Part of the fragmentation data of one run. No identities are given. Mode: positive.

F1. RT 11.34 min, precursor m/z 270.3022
```text
- 83.0518 (2)
- 93.0401 (2)
- 102.0951 (2)
- 123.0126 (2)
- 128.1159 (3)
- 156.1509 (2)
- 184.1857 (3)
- 186.2013 (28)
- 187.2020 (5)
- 204.0407 (4)
- 226.2327 (8)
- 227.2384 (2)
- 254.2331 (2)
- 270.3023 (100)
```

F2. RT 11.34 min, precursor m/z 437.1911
```text
- 123.0143 (9)
- 123.0544 (4)
- 132.9575 (4)
- 146.9577 (4)
- 163.0516 (6)
- 179.0825 (4)
- 181.0609 (8)
- 193.0633 (17)
- 205.0651 (5)
- 223.0750 (4)
- 249.1317 (4)
- 251.0759 (8)
- 265.0896 (5)
- 267.1036 (8)
- 279.1034 (5)
- 279.1484 (4)
- 293.1238 (6)
- 295.1407 (5)
- 303.1091 (8)
- 307.1430 (5)
- 321.1540 (4)
- 323.1409 (4)
- 349.1808 (5)
- 353.1855 (5)
- 365.1422 (4)
- 435.1986 (9)
- 435.2463 (6)
- 437.1866 (100)
```

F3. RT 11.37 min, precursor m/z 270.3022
```text
- 83.0515 (2)
- 102.0974 (6)
- 148.0623 (2)
- 184.1856 (2)
- 186.2014 (36)
- 187.2039 (4)
- 226.2379 (10)
- 227.1085 (2)
- 227.2416 (5)
- 268.2470 (3)
- 270.3018 (100)
```

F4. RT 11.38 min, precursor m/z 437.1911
```text
- 123.0133 (10)
- 177.0664 (4)
- 179.0867 (5)
- 209.0605 (9)
- 221.0627 (4)
- 223.0775 (6)
- 235.1146 (5)
- 237.0926 (4)
- 245.1062 (5)
- 251.0844 (4)
- 265.0890 (5)
- 267.1111 (4)
- 279.1459 (5)
- 293.1231 (4)
- 297.1170 (4)
- 299.1082 (5)
- 303.1108 (5)
- 307.1390 (4)
- 309.1527 (4)
- 325.1539 (4)
- 349.1590 (5)
- 349.1995 (4)
- 351.1689 (5)
- 369.1820 (7)
- 435.1510 (4)
- 435.2189 (15)
- 435.2664 (7)
- 437.1877 (100)
```

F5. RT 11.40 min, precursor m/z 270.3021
```text
- 100.0860 (2)
- 102.0953 (2)
- 124.0590 (2)
- 142.1405 (2)
- 158.1629 (2)
- 184.1829 (2)
- 186.2010 (29)
- 187.2045 (3)
- 204.0414 (7)
- 226.2370 (11)
- 227.2387 (3)
- 254.2311 (2)
- 268.2498 (6)
- 270.3018 (100)
```

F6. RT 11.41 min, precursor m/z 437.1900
```text
- 123.0138 (4)
- 132.9605 (7)
- 179.0814 (3)
- 193.0606 (5)
- 195.0462 (3)
- 204.0397 (6)
- 209.0591 (13)
- 223.0781 (5)
- 225.0589 (4)
- 233.0939 (3)
- 237.0931 (4)
- 247.1135 (3)
- 249.0976 (8)
- 251.0791 (5)
- 267.0695 (3)
- 267.1101 (3)
- 293.1291 (5)
- 307.1369 (3)
- 309.1211 (3)
- 323.1339 (4)
- 335.1772 (3)
- 347.1757 (4)
- 349.1584 (6)
- 391.2051 (3)
- 434.2899 (3)
- 435.1956 (10)
- 435.2357 (15)
- 437.1887 (100)
```

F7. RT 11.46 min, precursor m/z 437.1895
```text
- 137.0309 (7)
- 139.0449 (3)
- 179.0858 (4)
- 181.0625 (4)
- 193.0627 (5)
- 209.0581 (4)
- 223.0753 (6)
- 225.0553 (4)
- 235.1148 (4)
- 237.0947 (10)
- 249.1007 (3)
- 251.1119 (7)
- 265.0924 (6)
- 265.1265 (5)
- 267.1071 (7)
- 277.1288 (7)
- 293.1237 (4)
- 295.1330 (4)
- 303.1115 (3)
- 351.2021 (6)
- 363.1702 (5)
- 367.1292 (6)
- 375.2019 (5)
- 377.1871 (4)
- 381.1800 (3)
- 435.1879 (6)
- 435.2219 (6)
- 437.1879 (100)
```

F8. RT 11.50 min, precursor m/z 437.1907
```text
- 80.9133 (3)
- 123.0145 (8)
- 153.0278 (6)
- 162.9759 (3)
- 163.0508 (4)
- 177.0665 (6)
- 179.0841 (10)
- 193.0647 (9)
- 205.0653 (3)
- 209.0587 (7)
- 211.0809 (3)
- 225.0587 (3)
- 235.1144 (3)
- 237.0938 (6)
- 265.0881 (4)
- 267.1066 (8)
- 277.1252 (4)
- 295.1369 (4)
- 303.1070 (3)
- 305.1600 (3)
- 319.1816 (3)
- 321.1243 (3)
- 353.1562 (3)
- 377.1555 (4)
- 435.1479 (3)
- 435.1919 (14)
- 435.2611 (6)
- 437.1884 (100)
```

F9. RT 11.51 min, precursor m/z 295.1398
```text
- 90.9428 (100)
- 91.9462 (5)
- 97.0716 (8)
- 114.0968 (7)
- 117.0013 (9)
- 123.0128 (7)
- 137.0747 (8)
- 158.9389 (14)
- 179.0474 (22)
- 179.0836 (6)
- 195.0788 (11)
- 215.9889 (7)
- 219.0785 (6)
- 223.0701 (5)
- 226.9309 (5)
- 235.0778 (16)
- 235.1170 (12)
- 237.0944 (16)
- 238.1000 (6)
- 254.2668 (24)
- 293.0890 (5)
- 293.1227 (6)
- 295.1363 (10)
```

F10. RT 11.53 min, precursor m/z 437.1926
```text
- 123.0137 (5)
- 146.9767 (3)
- 175.0095 (3)
- 179.0883 (7)
- 191.0457 (3)
- 193.0598 (8)
- 204.0490 (3)
- 209.0582 (12)
- 223.0776 (9)
- 231.0424 (3)
- 235.1118 (5)
- 237.0960 (7)
- 251.1086 (8)
- 265.0932 (6)
- 277.1220 (6)
- 293.1191 (3)
- 303.1100 (7)
- 305.1546 (3)
- 307.1432 (5)
- 309.1497 (3)
- 369.1955 (3)
- 375.2072 (5)
- 377.1488 (7)
- 379.1566 (4)
- 379.2052 (3)
- 417.1891 (5)
- 435.2036 (9)
- 437.1893 (100)
```

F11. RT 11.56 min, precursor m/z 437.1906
```text
- 123.0130 (7)
- 163.0478 (5)
- 177.0706 (5)
- 193.0594 (4)
- 203.0833 (4)
- 205.0696 (5)
- 207.0831 (4)
- 209.0617 (16)
- 223.0755 (5)
- 235.0148 (5)
- 235.0794 (4)
- 237.0933 (11)
- 249.0927 (6)
- 251.1115 (4)
- 263.0748 (4)
- 265.0939 (6)
- 267.1072 (6)
- 295.1408 (5)
- 299.1036 (5)
- 303.1091 (6)
- 363.1553 (4)
- 369.1973 (4)
- 371.2104 (4)
- 377.1751 (4)
- 435.1888 (14)
- 435.2260 (10)
- 435.2684 (5)
- 437.1871 (100)
```

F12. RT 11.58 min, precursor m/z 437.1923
```text
- 123.0125 (7)
- 179.0461 (4)
- 179.0852 (6)
- 191.0485 (7)
- 209.0617 (12)
- 221.0627 (4)
- 221.0960 (3)
- 223.0830 (3)
- 231.0831 (4)
- 235.1132 (4)
- 237.0922 (5)
- 251.0726 (6)
- 253.0837 (4)
- 265.1230 (4)
- 267.1098 (4)
- 277.1302 (4)
- 293.1219 (5)
- 303.0998 (4)
- 307.1350 (7)
- 333.1909 (4)
- 351.2054 (4)
- 365.1821 (5)
- 378.2256 (4)
- 401.1184 (4)
- 434.2874 (3)
- 435.1940 (8)
- 435.2196 (10)
- 437.1881 (100)
```

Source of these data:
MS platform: maXis
Method: C18 reverse phase, ESI positive, maXis
Run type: standard
Extract: dichloromethane-methanol (1:1)
Dataset: Sarcophyton coral samples from Palau
